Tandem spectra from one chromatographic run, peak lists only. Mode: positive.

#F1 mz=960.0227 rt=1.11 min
769.5968 [100], 482.9559 [98], 811.6788 [91], 957.9663 [87], 555.9816 [83], 528.8193 [80], 125.0328 [72], 818.0014 [72], 784.0735 [63], 830.0208 [63], 873.2608 [61], 923.0262 [59], 944.3090 [54], 947.6080 [41], 958.0202 [39], 733.4291 [26], 466.8237 [11]

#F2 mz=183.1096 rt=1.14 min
97.9727 [100], 159.9692 [68], 169.9105 [54], 97.0314 [52], 141.9554 [49], 150.0595 [49], 105.9385 [48], 141.0995 [44], 165.0965 [37], 94.1171 [21], 144.9934 [17]

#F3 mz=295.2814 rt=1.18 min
293.2448 [100], 160.1353 [65], 249.0482 [44], 284.9471 [39], 257.2537 [37], 145.0629 [32], 255.2258 [31], 164.9891 [29], 173.0033 [29], 277.1244 [29], 183.1091 [28], 247.1079 [28], 255.0192 [26], 235.1069 [25], 161.1443 [24], 282.9452 [24], 154.0273 [23], 181.0816 [23], 195.9539 [21], 293.1210 [21], 293.1721 [20], 184.0961 [19]

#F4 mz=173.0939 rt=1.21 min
114.0924 [100], 152.0749 [60], 154.9673 [55], 143.0738 [46], 154.0940 [44], 153.0902 [43], 131.0083 [42], 153.0502 [38], 153.1296 [38], 157.0827 [37], 170.9702 [37], 156.9605 [35], 155.0713 [33], 169.0836 [32], 171.0691 [30], 149.1029 [27], 159.0743 [27], 128.0684 [23], 115.0915 [20], 151.1438 [9]

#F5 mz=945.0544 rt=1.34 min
804.3810 [100], 720.3108 [96], 592.3759 [94], 501.0667 [88], 831.7357 [78], 780.0718 [75], 160.1252 [65], 617.2615 [65], 570.0957 [63], 840.4016 [63], 925.0101 [61], 821.9104 [57], 786.8174 [55], 556.2490 [41], 243.0794 [33], 930.7630 [27], 911.9286 [20], 533.0194 [10], 886.3738 [10]

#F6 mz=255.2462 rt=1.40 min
219.2082 [100], 136.0256 [94], 136.1207 [84], 227.1529 [84], 109.0955 [80], 125.0950 [78], 219.8964 [78], 131.9438 [76], 125.0661 [71], 139.0737 [71], 214.0484 [71], 239.1481 [69], 253.1043 [67], 181.1564 [61], 191.1667 [59], 239.0748 [55], 214.7565 [53], 123.0380 [51], 196.2240 [51], 213.2049 [43]

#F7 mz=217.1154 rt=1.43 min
163.1129 [100], 141.0875 [98], 177.9378 [98], 177.0099 [85], 174.9929 [78], 201.0086 [78], 141.0639 [72], 158.0568 [70], 146.9937 [59], 215.1174 [50], 173.9598 [41], 158.0843 [24]

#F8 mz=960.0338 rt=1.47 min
382.0726 [100], 727.0781 [96], 766.2660 [94], 840.2982 [94], 671.4077 [88], 710.4056 [87], 714.6394 [81], 957.9650 [81], 742.8696 [79], 106.0041 [73], 312.1880 [71], 824.1774 [71], 256.0690 [67], 644.9672 [67], 780.5114 [67], 958.0204 [65], 779.8443 [63], 807.6245 [63], 654.0151 [62], 502.8816 [56], 365.2398 [48], 671.5778 [48]

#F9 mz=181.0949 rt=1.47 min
155.0760 [100], 179.1153 [100], 139.9600 [86], 141.9565 [86], 136.0768 [80], 97.9687 [68], 159.9666 [50]

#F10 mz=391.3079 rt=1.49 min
149.0235 [100], 111.1212 [53], 127.0054 [48], 183.9907 [42], 279.1485 [42], 244.8886 [39], 311.1726 [34], 333.0387 [32], 269.0570 [26], 167.0404 [21], 184.1635 [20], 333.0714 [17], 216.1208 [15], 309.1539 [15], 208.0670 [4]

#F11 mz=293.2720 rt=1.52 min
160.1322 [100], 139.0378 [91], 149.0955 [66], 143.0943 [54], 96.0165 [49], 233.0969 [49], 124.0532 [47], 159.1193 [45], 198.8924 [43], 140.0423 [40], 207.1405 [40], 181.0826 [39], 273.2315 [38], 141.0402 [36], 183.1008 [35], 207.9864 [31], 215.1065 [31], 136.0719 [30], 165.0558 [27]

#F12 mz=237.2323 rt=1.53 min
235.1554 [100], 175.9709 [74], 123.1152 [60], 175.0929 [60], 152.9645 [57], 191.1061 [57], 114.9441 [55], 178.0599 [53], 116.9455 [52], 219.8786 [51], 193.0837 [49], 207.0231 [49], 189.0237 [47], 163.9731 [42], 175.0271 [42], 117.0015 [40], 235.0394 [38], 144.9572 [36], 131.9781 [30], 174.0989 [29]

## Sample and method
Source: Homo sapiens
MS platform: maXis
Study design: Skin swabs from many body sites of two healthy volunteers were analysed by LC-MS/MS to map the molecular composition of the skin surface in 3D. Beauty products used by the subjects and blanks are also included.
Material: skin swab
Clinical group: healthy
Method: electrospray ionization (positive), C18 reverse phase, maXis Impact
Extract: ethanol-water (1:1)
Dataset: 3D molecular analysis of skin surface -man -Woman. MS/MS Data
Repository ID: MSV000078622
